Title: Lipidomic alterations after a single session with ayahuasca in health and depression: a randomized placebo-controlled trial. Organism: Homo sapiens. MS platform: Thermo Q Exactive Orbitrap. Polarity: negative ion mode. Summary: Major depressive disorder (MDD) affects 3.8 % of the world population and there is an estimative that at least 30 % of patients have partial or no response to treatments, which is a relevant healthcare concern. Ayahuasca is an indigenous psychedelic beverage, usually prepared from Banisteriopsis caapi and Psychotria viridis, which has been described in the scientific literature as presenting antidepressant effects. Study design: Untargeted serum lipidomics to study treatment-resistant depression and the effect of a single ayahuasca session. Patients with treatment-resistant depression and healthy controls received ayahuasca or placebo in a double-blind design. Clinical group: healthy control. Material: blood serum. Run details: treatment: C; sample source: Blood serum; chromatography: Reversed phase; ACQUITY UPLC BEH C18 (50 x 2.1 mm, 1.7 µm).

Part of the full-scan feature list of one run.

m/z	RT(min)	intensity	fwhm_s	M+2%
235.1004	1.59	6.1e4	4	-
167.0713	1.60	6.4e4	20	-
313.1654	1.61	9.4e4	19	-
172.1061	1.61	8.0e4	22	-
448.8463	1.61	7.1e4	28	-
255.1239	1.61	6.3e4	42	-
327.1808	1.62	9.2e4	54	-
136.9360	1.62	8.8e4	50	-
183.0047	1.62	7.9e4	49	-
165.0193	1.62	7.3e4	15	-
442.2653	1.64	8.1e4	23	-
253.1444	1.64	8.0e4	34	-
345.1555	1.66	6.4e4	114	-
139.0071	1.67	7.5e4	32	-
274.8796	1.67	6.3e4	18	-
371.1704	1.67	6.2e4	13	-
371.8684	1.69	1.5e5	38	-
494.8280	1.69	8.5e4	22	-
452.8725	1.69	7.5e4	53	-
140.9733	1.70	1.4e5	5	-
352.8572	1.70	7.3e4	13	-
125.9002	1.71	1.3e5	27	-
442.8666	1.71	8.9e4	24	-
251.1483	1.71	8.5e4	68	-
130.9922	1.72	8.1e4	27	-
276.9686	1.72	6.3e4	13	-
381.0330	1.72	6.0e4	19	-
270.9265	1.74	7.2e4	29	-
225.1131	1.74	6.9e4	23	-
192.9586	1.74	6.9e4	23	-
203.0232	1.74	6.8e4	21	-
470.2793	1.74	6.2e4	11	-
202.0263	1.74	6.0e4	10	-
512.8385	1.75	1.0e5	26	-
470.8281	1.75	6.9e4	38	-
117.0194	1.75	6.4e4	14	-
412.8740	1.76	7.2e4	10	-
293.9456	1.77	8.8e4	40	-
572.8053	1.79	1.0e5	25	-
334.8967	1.80	1.7e5	21	-
373.8976	1.80	1.4e5	22	-
374.9921	1.80	1.2e5	6	-
474.8539	1.81	2.3e5	137	-
236.9531	1.81	1.1e5	25	-
331.1764	1.81	6.9e4	25	-
469.8855	1.82	1.2e5	19	-
211.9312	1.82	6.2e4	43	-
235.9210	1.83	6.1e4	10	-
374.9489	1.85	7.7e4	4	-
134.8652	1.85	6.9e4	7	-
286.9511	1.85	6.2e4	16	-
144.0274	1.86	1.8e5	5	-
146.9596	1.87	1.3e5	10	-
176.9837	1.87	8.1e4	10	-
178.0445	1.87	6.1e4	10	-
396.8766	1.88	1.3e5	12	-
336.9098	1.90	4.1e5	7	-
320.9970	1.90	3.5e5	7	-
403.0001	1.90	3.1e5	5	-
118.9696	1.90	2.5e5	10	-
256.9581	1.90	1.5e5	28	-
240.9454	1.90	1.3e5	30	-
146.9727	1.90	1.2e5	5	-
194.9886	1.90	8.1e4	6	-
382.9151	1.90	7.4e4	23	-
322.9485	1.90	6.8e4	7	-
249.1497	1.90	6.7e4	26	-
434.9412	1.90	6.7e4	5	-
280.2364	1.90	6.7e4	53	-
638.8593	1.90	6.6e4	6	-
582.9737	1.90	6.6e4	4	-
209.0043	1.91	4.3e5	5	-
440.9492	1.91	4.0e5	5	-
551.0326	1.91	3.9e5	4	-
478.9339	1.91	3.7e5	6	-
263.0127	1.91	2.8e5	5	-
500.9158	1.91	2.6e5	5	-
345.0156	1.91	2.4e5	5	-
463.0125	1.91	2.4e5	5	-
282.9483	1.91	2.2e5	6	-
455.0138	1.91	2.0e5	4	-
255.9602	1.91	2.0e5	32	-
500.9702	1.91	1.6e5	6	-
582.9191	1.91	1.5e5	4	-
181.0095	1.91	1.5e5	7	-
364.9513	1.91	1.3e5	5	-
427.0188	1.91	1.2e5	4	-
168.0026	1.91	1.1e5	4	-
174.0020	1.91	9.3e4	4	-
198.9757	1.91	9.1e4	4	-
545.0153	1.91	8.8e4	4	-
537.0166	1.91	8.7e4	4	-
578.8935	1.91	8.3e4	7	-
371.1702	1.91	7.9e4	18	-
327.0007	1.91	7.7e4	8	-
178.1238	1.91	7.4e4	16	-
171.0276	1.91	6.9e4	7	-
146.9183	1.91	6.9e4	84	-
213.1134	1.91	6.9e4	21	-
366.9933	1.91	6.7e4	9	-
337.2361	1.91	6.4e4	16	-
144.0278	1.92	2.3e5	8	-
522.9523	1.92	2.3e5	4	-
127.9965	1.92	1.7e5	7	-
194.9399	1.92	1.6e5	14	-
362.9820	1.92	1.6e5	5	-
280.9790	1.92	1.3e5	4	-
485.0031	1.92	1.3e5	4	-
578.8378	1.92	8.4e4	4	-
358.8918	1.92	7.7e4	8	-
287.0446	1.92	7.4e4	22	-
153.0922	1.92	6.8e4	18	-
496.8902	1.93	2.1e5	7	-
279.9180	1.93	1.5e5	14	-
556.8569	1.93	1.3e5	13	-
407.1874	1.93	8.4e4	14	-
393.1715	1.93	7.6e4	11	-
337.9091	1.93	6.8e4	4	-
456.8431	1.93	6.6e4	26	-
616.8230	1.93	6.3e4	10	-
301.2174	1.93	6.2e4	6	-
327.2540	1.93	6.2e4	10	-
197.9632	1.95	3.1e5	10	-
230.0281	1.95	1.6e5	9	-
141.0294	1.95	6.3e4	4	-
148.9701	1.96	2.6e5	150	-
459.2600	1.96	6.6e4	13	-
146.9599	1.97	1.4e5	57	-
231.1755	1.97	8.2e4	4	-
139.0071	1.98	6.3e4	11	-
172.9647	2.00	6.7e4	5	-
301.1657	2.02	6.2e4	45	-
247.1703	2.03	6.7e4	7	-
257.1031	2.06	7.4e4	39	-
172.9499	2.07	7.2e4	4	-
125.9000	2.08	1.1e5	36	-
357.9744	2.08	8.4e4	9	-
352.9487	2.10	1.2e5	76	-
494.8279	2.10	1.1e5	10	-
277.2174	2.11	1.9e5	7	-
436.8582	2.11	9.9e4	71	-
270.9263	2.11	7.9e4	57	-
467.3122	2.12	1.4e5	9	-
171.0663	2.12	7.1e4	71	-
172.9636	2.18	6.3e4	14	-
389.0766	2.18	6.3e4	14	-
197.0204	2.18	6.2e4	30	-
285.2074	2.19	6.7e4	79	-
279.9180	2.21	2.2e5	4	-
475.8537	2.21	6.6e4	60	-
228.2049	2.22	1.7e5	14	-
129.0194	2.22	1.0e5	13	-
376.9439	2.22	6.9e4	32	-
226.1449	2.22	6.3e4	17	-
141.0115	2.23	3.0e5	16	-
134.8651	2.23	6.4e4	21	-
298.2469	2.23	6.1e4	30	-
113.0245	2.24	6.4e4	12	-
327.2330	2.26	2.7e5	6	-
214.9686	2.26	6.8e4	79	-
285.1345	2.26	6.1e4	12	-
818.5859	2.27	7.5e4	36	-
303.1450	2.27	6.2e4	65	-
468.3082	2.28	1.1e5	87	-
378.0586	2.28	7.5e4	30	-
330.9560	2.29	1.4e5	70	-
430.8608	2.29	8.5e4	10	-
255.1239	2.29	6.2e4	47	-
141.0630	2.31	1.3e5	13	-
144.0278	2.31	1.1e5	22	-
294.9426	2.31	7.1e4	82	-
162.9399	2.31	6.6e4	7	-
172.9500	2.32	7.3e4	19	-
402.9999	2.32	6.3e4	10	-
225.1497	2.33	6.2e4	20	-
141.0117	2.34	2.9e5	19	-
408.8793	2.34	7.6e4	23	-
275.9713	2.34	6.9e4	27	-
146.9720	2.35	1.2e5	37	-
654.8083	2.35	1.1e5	75	-
172.9657	2.35	8.1e4	12	-
573.8050	2.37	6.3e4	33	-
307.1223	2.40	9.3e4	4	-
271.1189	2.40	7.4e4	79	-
225.1133	2.40	6.4e4	36	-
146.9729	2.42	9.8e4	4	-
293.9456	2.43	9.7e4	87	-
116.0799	2.43	6.7e4	54	-
125.9002	2.44	9.4e4	16	-
392.9064	2.47	3.5e5	165	-
141.0115	2.47	2.9e5	22	-
537.3466	2.47	1.6e5	4	-
540.3218	2.47	8.7e4	7	-
452.2943	2.48	7.7e4	48	-
123.0565	2.48	7.1e4	120	-
234.9288	2.50	1.1e5	126	-
279.9181	2.50	9.8e4	10	-
357.1919	2.50	7.5e4	56	-
300.2628	2.50	6.2e4	7	-
229.1081	2.50	6.1e4	11	-
